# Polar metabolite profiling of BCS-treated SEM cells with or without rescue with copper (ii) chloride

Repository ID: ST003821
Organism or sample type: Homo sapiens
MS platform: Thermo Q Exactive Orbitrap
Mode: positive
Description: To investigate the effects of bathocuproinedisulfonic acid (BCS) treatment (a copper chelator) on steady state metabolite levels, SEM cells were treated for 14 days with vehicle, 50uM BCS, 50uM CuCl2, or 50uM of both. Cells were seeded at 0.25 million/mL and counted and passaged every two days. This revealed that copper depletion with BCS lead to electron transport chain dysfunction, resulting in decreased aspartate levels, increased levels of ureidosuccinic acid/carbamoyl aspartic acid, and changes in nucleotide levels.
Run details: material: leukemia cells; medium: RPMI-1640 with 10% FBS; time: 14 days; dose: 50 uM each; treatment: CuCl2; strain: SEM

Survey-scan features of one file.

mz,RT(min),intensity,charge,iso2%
361.053,8.12,3.3e5,-,-
121.040,8.12,2.6e5,-,-
356.098,8.12,2.4e5,-,-
171.064,8.12,2.3e5,-,-
174.063,8.12,2.2e5,-,-
205.082,8.12,2.2e5,-,-
74.023,8.12,1.8e5,-,-
530.116,8.12,1.7e5,-,-
274.092,8.12,1.6e5,-,-
379.029,8.12,1.3e5,-,-
206.194,8.12,1.2e5,-,-
139.050,8.15,6.3e5,-,-
358.114,8.15,6.1e5,-,-
532.132,8.15,5.5e5,-,-
182.027,8.15,4.8e5,-,-
154.044,8.15,4.7e5,-,-
303.081,8.15,4.6e5,-,-
194.118,8.15,4.2e5,-,-
327.108,8.15,4.0e5,-,-
306.014,8.15,3.7e5,-,-
163.071,8.15,3.6e5,-,-
362.073,8.15,2.7e5,-,-
123.055,8.15,2.5e5,-,-
379.043,8.15,2.2e5,-,-
213.016,8.15,2.2e5,-,-
382.069,8.15,2.1e5,-,-
233.077,8.15,2.0e5,-,-
345.080,8.15,1.7e5,-,-
142.086,8.15,1.7e5,-,-
321.015,8.15,1.5e5,-,-
112.039,8.15,1.4e5,-,-
204.064,8.15,1.4e5,-,-
196.060,8.15,1.0e5,-,-
392.118,8.15,9.1e4,-,-
332.063,8.17,3.9e5,-,-
331.043,8.17,2.9e5,-,-
190.040,8.17,2.6e5,-,-
501.124,8.17,2.5e5,-,-
184.073,8.17,2.2e5,-,-
403.136,8.17,1.5e5,-,-
